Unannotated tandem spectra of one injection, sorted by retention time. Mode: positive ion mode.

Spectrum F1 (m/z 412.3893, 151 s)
- 412.3886  100
- 395.3829  8
- 395.3360  5
- 395.3158  6
- 377.3601  5
- 377.3025  4
- 376.3269  19
- 371.2278  40
- 363.2885  9
- 353.2662  11
- 338.2721  4
- 311.2976  5
- 59.0629  30
- 58.0663  3

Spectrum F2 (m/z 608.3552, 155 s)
- 591.3563  5
- 548.3421  5
- 467.3382  100
- 341.3016  15
- 330.3431  4
- 330.1635  6
- 313.1414  41
- 279.1549  8
- 205.0852  10
- 184.0731  47
- 149.0250  10

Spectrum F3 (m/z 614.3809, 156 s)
- 614.3848  100
- 596.3962  2
- 596.3816  2
- 596.3608  3
- 473.3557  11
- 390.2773  9
- 364.2619  13
- 336.1304  7
- 335.1291  8
- 302.1391  2
- 279.2698  2
- 251.1364  2
- 225.1122  3
- 133.0844  2

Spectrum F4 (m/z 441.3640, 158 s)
- 423.3584  16
- 423.3082  10
- 406.3323  8
- 383.3133  19
- 381.2911  7
- 381.2547  28
- 381.2167  8
- 381.1271  25
- 322.2234  14
- 321.2111  100
- 320.2084  9
- 184.0704  12
- 88.1140  37
- 59.0630  40

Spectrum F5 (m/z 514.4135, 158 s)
- 514.4067  100
- 497.3781  30
- 479.3795  20
- 454.2913  3
- 454.2071  3
- 441.3156  7
- 433.3251  5
- 247.1333  9
- 227.0888  7
- 181.0836  3
- 171.0270  14
- 125.0220  7
- 113.0603  9
- 97.0634  3

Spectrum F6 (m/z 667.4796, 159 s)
- 667.4777  100
- 659.4706  6
- 658.9707  7
- 649.4327  2
- 649.4047  3
- 631.4088  2
- 609.4580  3
- 607.3707  3
- 552.5059  8
- 546.8420  2
- 482.3874  3
- 184.0731  3
- 177.1140  2
- 133.0851  3

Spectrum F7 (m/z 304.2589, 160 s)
- 304.2596  100
- 287.1553  2
- 269.2451  3
- 269.2161  5
- 269.1746  2
- 269.1589  2
- 262.9839  3
- 223.1722  6
- 203.0207  3
- 178.0573  3
- 167.1060  2
- 113.0589  12
- 98.9723  4
- 88.1091  3

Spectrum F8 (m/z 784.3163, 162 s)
- 784.3167  21
- 767.5516  21
- 767.4668  11
- 767.4452  8
- 767.2993  100
- 766.5149  20
- 766.4760  24
- 725.4390  16
- 689.2323  9
- 643.4655  8
- 643.4376  10
- 599.5128  13
- 309.2802  42
- 184.0755  15

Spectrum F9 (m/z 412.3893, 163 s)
- 412.3929  100
- 395.3552  9
- 395.3274  5
- 395.3014  20
- 395.1044  5
- 377.3462  7
- 377.3219  5
- 376.3187  12
- 363.3049  10
- 363.2785  6
- 359.3398  5
- 353.2698  14
- 184.0737  6
- 59.0633  21

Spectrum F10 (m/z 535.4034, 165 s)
- 535.3995  100
- 526.8878  37
- 503.3792  3
- 475.2957  8
- 475.2287  3
- 419.2401  6
- 414.7619  3
- 406.2444  7
- 353.2231  4
- 313.3184  3
- 221.1398  7
- 177.1226  4
- 133.0870  9
- 89.0618  9

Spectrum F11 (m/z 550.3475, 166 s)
- 550.3532  100
- 548.5912  1
- 533.4034  2
- 497.4088  1
- 490.2623  2
- 443.2612  1
- 392.2966  23
- 309.2853  2
- 309.2147  1
- 294.3186  4
- 184.0711  5
- 159.0664  8
- 149.0197  1
- 85.0281  2

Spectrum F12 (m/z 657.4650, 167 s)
- 657.4684  100
- 640.5005  4
- 639.3829  4
- 616.1872  5
- 596.3711  2
- 379.2853  10
- 301.1411  40
- 59.0620  5

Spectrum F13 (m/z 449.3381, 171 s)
- 449.3354  100
- 376.3235  14
- 310.2800  2
- 295.3173  2
- 229.1261  1
- 184.0716  2
- 123.1184  3
- 59.0625  35

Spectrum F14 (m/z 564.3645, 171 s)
- 564.3657  100
- 547.3297  4
- 546.3790  3
- 546.3500  4
- 529.4009  4
- 504.2755  44
- 461.2455  2
- 443.2259  27
- 399.3382  2
- 392.2926  17
- 307.3056  2
- 294.3098  4
- 173.0802  13
- 99.0446  2

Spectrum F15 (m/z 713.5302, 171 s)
- 713.5303  100
- 696.5072  6
- 696.4280  6
- 678.4342  1
- 615.5262  1
- 609.2759  2
- 572.4064  2
- 536.4130  1
- 429.1546  1
- 129.0998  1
- 59.0637  5

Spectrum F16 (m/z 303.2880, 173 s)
- 303.2913  100
- 286.1713  29
- 285.1789  11
- 285.1562  17
- 268.2192  17
- 242.9712  47
- 220.9684  20
- 220.0688  15
- 199.0260  19
- 180.9881  9
- 173.1010  9
- 142.0466  8
- 138.9766  36
- 59.0627  44

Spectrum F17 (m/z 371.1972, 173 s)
- 371.1985  20
- 354.3474  5
- 354.3057  4
- 353.3192  5
- 326.3318  100
- 325.3277  30
- 88.1138  4
- 59.0629  22

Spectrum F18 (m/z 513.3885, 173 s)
- 513.3939  100
- 505.3777  14
- 504.8749  24
- 496.4060  4
- 496.3905  3
- 495.3690  13
- 384.2328  9
- 328.2160  5
- 327.2101  4
- 177.1145  6
- 134.0899  4
- 133.0846  9
- 89.0613  5
- 59.0622  5

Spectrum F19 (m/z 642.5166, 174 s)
- 625.5210  24
- 625.4938  84
- 624.4224  21
- 624.3851  21
- 582.3430  20
- 522.2661  14
- 501.3982  100
- 501.3468  19
- 364.2672  19
- 364.2568  24
- 343.3110  15
- 279.1581  75
- 253.1427  27
- 133.0860  19

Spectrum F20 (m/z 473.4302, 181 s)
- 473.4291  100
- 414.2728  12
- 413.2780  7
- 413.2617  7
- 301.1332  6
- 184.0717  3
- 101.1062  4
- 88.1110  81
- 59.0624  24

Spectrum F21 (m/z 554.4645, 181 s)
- 554.4706  85
- 537.4675  13
- 537.3153  12
- 537.1488  27
- 536.4094  8
- 536.2809  8
- 519.1260  8
- 371.1040  100
- 355.0680  59
- 341.0240  9
- 281.0505  23
- 266.9995  11
- 223.0622  24
- 207.0347  14

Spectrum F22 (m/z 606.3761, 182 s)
- 606.3820  100
- 588.3711  3
- 546.3468  2
- 519.3840  2
- 465.3673  4
- 465.3381  3
- 399.3281  2
- 392.2925  30
- 328.3081  3
- 215.0920  13
- 184.0725  3
- 141.0529  3

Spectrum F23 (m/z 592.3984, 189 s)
- 592.3931  100
- 574.3813  5
- 557.4171  2
- 534.3506  3
- 466.3251  12
- 451.3742  3
- 448.3188  2
- 392.2908  38
- 324.1174  4
- 307.2981  3
- 306.1102  2
- 294.3142  9
- 201.1109  11
- 183.1005  7

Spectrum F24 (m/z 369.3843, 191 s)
- 369.3834  100
- 324.3259  80

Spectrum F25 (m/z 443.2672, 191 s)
- 443.2672  31
- 425.3755  21
- 383.2497  23
- 323.2259  100
- 309.2112  28
- 256.2628  7

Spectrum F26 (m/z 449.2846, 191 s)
- 449.2818  36
- 389.3482  5
- 389.2619  33
- 367.2809  100
- 315.2294  10
- 307.2471  4
- 104.9909  7
- 59.0624  61

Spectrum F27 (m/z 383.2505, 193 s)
- 383.2532  32
- 323.2263  100
- 301.1417  7

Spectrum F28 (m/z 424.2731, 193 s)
- 383.2501  12
- 364.2548  5
- 323.2256  100

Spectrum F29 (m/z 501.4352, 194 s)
- 443.3680  14
- 443.2699  12
- 441.3224  19
- 441.2970  14
- 441.2634  9
- 441.2115  11
- 383.2401  20
- 381.2853  16
- 381.2611  18
- 381.1815  26
- 358.3102  12
- 323.2253  100
- 301.1426  11
- 59.0629  25

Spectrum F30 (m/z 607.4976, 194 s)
- 607.4904  74
- 547.3603  6
- 547.2563  5
- 329.2432  61
- 323.2279  94
- 301.1423  100

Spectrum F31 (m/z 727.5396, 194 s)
- 727.5294  21
- 667.5193  100
- 607.4987  40
- 443.2684  15
- 383.2452  6
- 323.2258  27
- 309.2091  14

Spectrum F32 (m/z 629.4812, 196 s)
- 629.4817  100
- 612.4907  3
- 351.1858  1
- 335.1255  1
- 301.1397  7
- 285.1764  4
- 59.0763  1
- 59.0626  5

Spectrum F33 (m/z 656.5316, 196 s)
- 656.5309  100
- 639.5100  14
- 639.4614  2
- 639.4222  2
- 639.3659  1
- 621.4672  2
- 613.3434  2
- 415.2553  2
- 357.3423  2
- 339.2804  1
- 313.2969  1
- 266.1686  2
- 177.1064  2
- 133.0846  2

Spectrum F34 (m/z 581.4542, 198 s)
- 581.4537  100
- 546.3825  1
- 521.2971  3
- 521.2272  1
- 437.2587  2
- 395.2808  1
- 393.2993  1
- 386.3313  1
- 303.1464  15
- 302.1446  14
- 301.1438  15
- 157.1223  1
- 59.0627  14

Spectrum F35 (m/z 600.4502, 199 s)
- 600.4581  100
- 583.4266  3
- 565.4783  2
- 565.3546  1
- 541.3273  2
- 453.3585  17
- 425.3252  10
- 415.2519  8
- 411.3150  1
- 371.2339  1
- 355.2085  1
- 341.1945  1
- 327.1827  9
- 133.0855  1

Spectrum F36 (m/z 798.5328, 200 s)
- 798.5270  100
- 780.5179  15
- 762.5029  4
- 408.2921  68
- 391.2843  46
- 279.1585  4
- 184.0738  5
- 167.0332  3
- 149.0233  9
- 136.0421  4

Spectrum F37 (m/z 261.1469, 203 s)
- 233.1637  12
- 201.0707  14
- 160.0385  15
- 160.0019  24
- 159.0322  17
- 158.9951  24
- 141.0463  9
- 141.0068  20
- 139.9966  33
- 99.9740  20
- 98.9753  100

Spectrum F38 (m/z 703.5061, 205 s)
- 703.5131  100
- 694.9928  22
- 643.3655  10
- 643.3401  9
- 616.3722  7
- 558.4934  10
- 449.2421  12
- 425.3257  11
- 373.0721  8
- 341.3372  10
- 336.1218  8
- 184.0745  33
- 177.1198  15
- 133.0870  13

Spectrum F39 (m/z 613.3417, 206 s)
- 613.3422  90
- 578.3847  9
- 488.0603  5
- 458.0230  4
- 413.2618  10
- 335.2596  9
- 335.1251  100
- 301.1386  23
- 59.0636  20

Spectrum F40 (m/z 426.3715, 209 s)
- 426.3673  100
- 409.4290  3
- 409.3669  17
- 409.3455  2
- 409.3209  6
- 408.3765  2
- 408.3473  5
- 391.3544  21
- 317.2838  4
- 302.1394  2
- 88.1114  4
- 59.0625  47

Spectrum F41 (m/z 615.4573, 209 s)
- 615.4568  100
- 607.4438  6
- 606.9449  15
- 598.4717  2
- 480.7993  3
- 385.3679  2
- 341.3370  2
- 265.1615  2
- 243.1600  1
- 221.1369  1
- 199.1242  2
- 177.1116  4
- 133.0845  5
- 89.0599  3

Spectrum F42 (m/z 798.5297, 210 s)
- 798.5306  100
- 780.5186  17
- 762.5028  3
- 408.3158  3
- 391.2838  60
- 279.1593  5
- 184.0738  5
- 167.0322  4
- 149.0226  10

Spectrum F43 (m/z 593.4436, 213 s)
- 593.4411  100
- 591.3641  2
- 585.4306  7
- 584.9284  19
- 458.7903  3
- 385.3684  1
- 341.3484  2
- 309.1897  1
- 265.1643  1
- 221.1375  2
- 199.1223  1
- 177.1117  5
- 133.0855  6
- 89.0602  4

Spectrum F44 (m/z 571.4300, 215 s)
- 571.4268  100
- 563.4167  8
- 562.9157  25
- 436.7777  2
- 428.2631  1
- 413.2629  3
- 353.2197  1
- 341.3429  2
- 309.1931  2
- 265.1641  2
- 221.1387  2
- 177.1113  5
- 133.0858  6
- 89.0596  4

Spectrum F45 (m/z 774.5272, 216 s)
- 774.5261  100
- 756.5107  23
- 738.5037  6
- 634.3939  1
- 615.5150  2
- 496.3069  1
- 416.3046  2
- 413.2697  1
- 184.0736  10

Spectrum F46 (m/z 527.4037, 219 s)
- 527.4042  100
- 519.3853  8
- 518.8882  40
- 510.3846  3
- 392.7468  3
- 385.3680  3
- 384.2366  5
- 341.3363  3
- 309.1910  2
- 243.1493  2
- 221.1380  4
- 177.1112  5
- 133.0859  9
- 89.0606  6

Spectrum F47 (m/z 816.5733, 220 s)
- 816.5697  100
- 798.5512  16
- 780.5295  2
- 716.4877  1
- 676.4587  1
- 675.5223  1
- 657.5095  1
- 184.0730  10

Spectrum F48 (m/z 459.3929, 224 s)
- 459.3900  100
- 442.3939  2
- 442.3525  7
- 442.3167  3
- 441.3688  3
- 401.3329  2
- 399.3105  3
- 399.2922  4
- 350.3296  5
- 301.1427  26
- 149.0227  5
- 88.1121  3
- 69.0460  16
- 59.0619  44

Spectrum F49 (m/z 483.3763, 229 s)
- 483.3734  100
- 475.3652  6
- 474.8637  22
- 466.3777  11
- 459.2806  6
- 442.3431  9
- 423.3309  10
- 423.3029  4
- 423.1499  4
- 270.2846  12
- 177.1141  7
- 133.0837  6
- 89.0608  4
- 59.0622  4

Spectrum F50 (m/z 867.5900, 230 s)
- 867.5905  100
- 850.5076  1
- 849.5894  11
- 849.5399  3
- 849.4986  1
- 831.5613  2
- 809.5040  1
- 808.4800  2
- 807.5275  1
- 682.5031  3
- 477.4405  2
- 477.3611  1
- 185.0803  1
- 184.0739  6

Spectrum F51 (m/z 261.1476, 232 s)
- 244.1483  4
- 201.0643  16
- 201.0223  10
- 200.0574  5
- 178.0555  5
- 160.0351  21
- 159.9988  15
- 159.0318  20
- 158.9985  23
- 141.0058  18
- 140.0023  29
- 99.9781  26
- 98.9755  100
- 88.1141  5

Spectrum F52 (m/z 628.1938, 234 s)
- 628.1943  71
- 611.4762  12
- 593.4653  8
- 593.1623  8
- 453.3571  23
- 445.1238  31
- 371.1016  100
- 355.2011  9
- 355.0697  79
- 341.0203  16
- 297.0800  10
- 281.0497  19
- 267.0004  20
- 223.0639  23

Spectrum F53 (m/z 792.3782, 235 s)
- 792.3745  17
- 775.3518  100
- 697.3069  7
- 657.2740  12

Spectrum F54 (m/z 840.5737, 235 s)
- 840.5753  100
- 822.5646  16
- 804.5394  1
- 740.4875  1
- 699.5185  1
- 681.5114  1
- 657.4976  1
- 655.5639  1
- 184.0725  12

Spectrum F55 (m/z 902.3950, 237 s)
- 902.3936  12
- 887.3256  6
- 886.3688  21
- 885.3671  100
- 807.3209  12
- 767.2891  14
- 689.2429  6
- 649.2120  5

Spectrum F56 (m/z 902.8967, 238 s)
- 887.3695  5
- 886.3698  100
- 885.3671  66
- 808.3258  8
- 807.3227  5
- 768.2939  9
- 767.2913  7

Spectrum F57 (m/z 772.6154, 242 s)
- 772.6049  100
- 755.5870  11
- 754.5038  22
- 736.5032  5
- 631.4807  3
- 613.4808  5
- 576.3605  2
- 531.4081  2
- 409.2663  3
- 391.2459  3
- 373.2354  4
- 364.2593  8
- 257.1900  3
- 184.0736  9

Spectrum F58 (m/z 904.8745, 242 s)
- 904.8707  5
- 888.3765  100
- 887.3737  46
- 886.3693  8
- 885.3677  21
- 810.3288  4
- 770.2990  5
- 769.2963  5

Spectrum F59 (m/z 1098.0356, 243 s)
- 903.3956  21
- 902.8932  11
- 902.3938  22
- 887.3710  12
- 886.3695  83
- 885.3669  100
- 391.2820  5

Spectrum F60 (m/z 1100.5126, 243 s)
- 909.3466  7
- 908.3498  81
- 907.3486  96
- 905.8766  4
- 905.3704  17
- 903.4009  8
- 902.3846  9
- 887.3745  13
- 886.3659  78
- 885.3624  100

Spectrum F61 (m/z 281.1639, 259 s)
- 281.1644  25
- 207.0912  21
- 206.0896  7
- 205.0865  4
- 151.0275  100
- 150.0260  84
- 149.0226  53
- 121.0284  4

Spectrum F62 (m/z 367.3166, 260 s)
- 367.3170  100
- 322.3081  5
- 301.1407  5
- 89.1157  25
- 88.1127  69

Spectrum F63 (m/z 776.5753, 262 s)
- 776.5742  100
- 758.5597  28
- 635.5134  2
- 635.4659  2
- 617.5150  9
- 591.5010  4
- 184.0728  13

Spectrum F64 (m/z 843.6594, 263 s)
- 825.5814  87
- 702.5390  14
- 684.5157  5
- 506.4633  4
- 505.4731  6
- 503.4561  5
- 387.2913  22
- 359.2586  16
- 185.0760  7
- 184.0732  100

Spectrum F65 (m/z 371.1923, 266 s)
- 371.1937  100
- 354.3784  14
- 354.3108  22
- 354.1938  8
- 268.9895  12
- 259.1928  16
- 241.1848  26
- 202.9641  6
- 147.0612  11
- 129.0533  78
- 111.0429  27
- 101.0589  8
- 59.0625  74
- 57.0760  11

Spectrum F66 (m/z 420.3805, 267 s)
- 403.3554  36
- 385.3496  100
- 367.3363  62
- 325.0383  5
- 312.9978  4
- 255.2139  4
- 241.1896  5
- 213.1686  5
- 159.1184  8
- 149.0251  10

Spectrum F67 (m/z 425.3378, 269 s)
- 425.3436  100
- 408.3335  3
- 407.3487  8
- 365.3253  2
- 364.9720  5
- 327.2888  2
- 239.1553  3
- 102.1224  4
- 88.1132  58
- 88.0763  3
- 59.0618  3

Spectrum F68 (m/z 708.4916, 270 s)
- 708.4849  100
- 593.5265  9
- 593.4984  6
- 567.5085  3
- 567.4631  7
- 549.5037  3
- 517.4857  5
- 430.2678  8
- 364.2629  9
- 345.2485  6
- 319.2177  3
- 317.1125  3
- 224.1743  3
- 184.0749  3

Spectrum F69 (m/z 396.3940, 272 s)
- 396.3919  100
- 379.3565  11
- 379.2930  5
- 378.3394  4
- 361.3579  5
- 118.1250  3
- 118.0860  5
- 59.0626  77

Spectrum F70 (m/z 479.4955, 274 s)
- 479.4927  100
- 462.4645  7
- 447.4068  1
- 413.2671  1
- 406.4095  3
- 391.2837  3
- 340.3544  3
- 149.0238  2
- 123.1180  2
- 89.1148  7
- 88.1132  26
- 84.0830  2
- 58.0682  1

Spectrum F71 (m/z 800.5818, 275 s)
- 782.5535  100
- 764.5165  12
- 659.5209  7
- 641.5163  34
- 392.2907  9
- 341.3055  5
- 184.0730  28

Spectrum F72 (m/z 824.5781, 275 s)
- 824.5717  100
- 806.5670  64
- 665.5092  3
- 551.5034  3
- 184.0730  16

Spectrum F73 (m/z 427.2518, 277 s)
- 427.2492  100
- 410.3885  4
- 410.3651  3
- 409.3601  5
- 392.3622  3
- 381.4104  2
- 261.0929  2
- 261.0814  3
- 247.0630  16
- 179.0016  21
- 164.9839  11
- 105.0285  3
- 102.1299  3
- 59.0622  3

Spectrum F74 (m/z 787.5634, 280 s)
- 770.5034  100
- 769.5734  77
- 769.5373  34
- 769.5176  13
- 769.5023  19
- 752.4999  15
- 602.5054  27
- 362.2768  72
- 361.2760  56
- 360.2560  17
- 314.2771  19
- 312.2619  73
- 311.2609  83
- 184.0723  44

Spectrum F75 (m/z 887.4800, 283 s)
- 870.5378  61
- 852.5294  17
- 698.5200  7
- 388.2933  99
- 387.2901  100
- 386.2780  82
- 385.2738  88

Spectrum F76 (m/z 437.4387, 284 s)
- 420.3883  10
- 420.3206  100
- 419.4009  9
- 392.2812  38
- 377.1266  72
- 294.1753  8
- 276.1687  11
- 261.0400  23
- 217.0539  17
- 167.0317  7
- 150.0267  9
- 149.0224  35
- 88.1121  12
- 71.0867  8

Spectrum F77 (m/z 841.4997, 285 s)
- 841.4989  100
- 838.8065  1
- 823.6328  3
- 823.5615  1
- 783.5595  2
- 505.2327  8
- 481.2321  12
- 457.2340  4
- 407.2549  2
- 385.2735  1
- 383.2531  2
- 361.2739  1
- 337.2746  1
- 184.0725  14

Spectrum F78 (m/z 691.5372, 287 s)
- 691.5370  84
- 413.2678  100
- 301.1414  33
- 184.0726  24

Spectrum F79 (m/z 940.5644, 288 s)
- 940.5619  100
- 937.5714  1
- 922.6028  1
- 905.6234  2
- 882.6381  2
- 882.5994  2
- 882.5681  2
- 880.5607  2
- 880.4618  2
- 804.9443  2
- 804.4202  2
- 417.2071  1
- 399.1866  1
- 361.2808  2

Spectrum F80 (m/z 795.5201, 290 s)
- 795.5288  100
- 777.5530  2
- 777.5118  5
- 737.5134  4
- 737.4811  3
- 654.4861  2
- 623.5004  5
- 517.4697  31
- 361.2730  14
- 359.2581  13
- 339.2901  23
- 337.2721  25
- 311.2571  2
- 184.0735  3

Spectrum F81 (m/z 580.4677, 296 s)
- 580.4656  100
- 302.1445  21
- 301.1422  25
- 104.1070  2
- 59.0627  3

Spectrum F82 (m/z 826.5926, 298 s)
- 826.5916  100
- 809.5384  3
- 808.5828  26
- 768.5551  1
- 685.5406  1
- 667.5327  3
- 641.5135  1
- 387.2891  6
- 325.2738  6
- 184.0728  12

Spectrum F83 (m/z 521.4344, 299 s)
- 521.4333  100
- 504.4610  2
- 503.4809  4
- 489.4263  4
- 486.3167  3
- 477.3723  3
- 448.4116  25
- 447.3981  7
- 382.3604  3
- 381.3300  3
- 124.1199  3
- 123.1167  7
- 59.0682  2
- 59.0629  10

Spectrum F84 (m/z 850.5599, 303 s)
- 833.5295  42
- 832.5831  100
- 815.5356  9
- 791.5442  7
- 791.5122  22
- 577.5188  34
- 573.4882  26
- 551.5075  17
- 389.3077  7
- 387.2863  12
- 385.2722  52
- 351.2897  68
- 349.2730  12
- 184.0732  50

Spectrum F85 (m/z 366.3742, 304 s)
- 366.3730  55
- 284.2951  25
- 88.1133  100

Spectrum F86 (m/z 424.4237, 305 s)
- 424.4269  100
- 407.3998  13
- 407.3789  6
- 407.3574  9
- 407.3328  35
- 406.3483  12
- 375.3244  30
- 364.2877  11
- 239.1634  14
- 239.1463  69
- 177.1079  8
- 133.0838  20
- 89.0565  13
- 59.0631  47

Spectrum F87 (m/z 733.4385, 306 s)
- 733.4352  98
- 716.4994  6
- 698.5394  14
- 675.5861  6
- 675.5442  100
- 592.5167  4
- 592.4669  6
- 548.4835  11
- 548.4662  7
- 547.4677  8
- 455.3195  7
- 455.3053  10
- 184.0740  39

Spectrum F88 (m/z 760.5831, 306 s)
- 760.5773  100
- 702.5081  52
- 700.4915  7
- 619.5126  2
- 575.5020  2
- 184.0732  17

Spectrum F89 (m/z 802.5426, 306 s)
- 800.0179  8
- 784.5854  94
- 744.5388  4
- 661.5438  7
- 643.5155  4
- 619.4807  4
- 617.5133  9
- 351.2940  5
- 337.2804  9
- 185.0760  5
- 184.0723  100

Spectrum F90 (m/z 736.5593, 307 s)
- 736.5607  23
- 678.5087  100
- 184.0733  17

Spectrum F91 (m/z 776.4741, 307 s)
- 776.4738  100
- 758.5655  5
- 718.5343  10
- 716.4612  7
- 623.4839  4
- 593.4440  3
- 591.4828  4
- 467.3727  8
- 184.0730  82

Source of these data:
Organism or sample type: Mus musculus
Genotype: RAGE knockout
Method: QTOF positive mode
Material: macrophages
Project: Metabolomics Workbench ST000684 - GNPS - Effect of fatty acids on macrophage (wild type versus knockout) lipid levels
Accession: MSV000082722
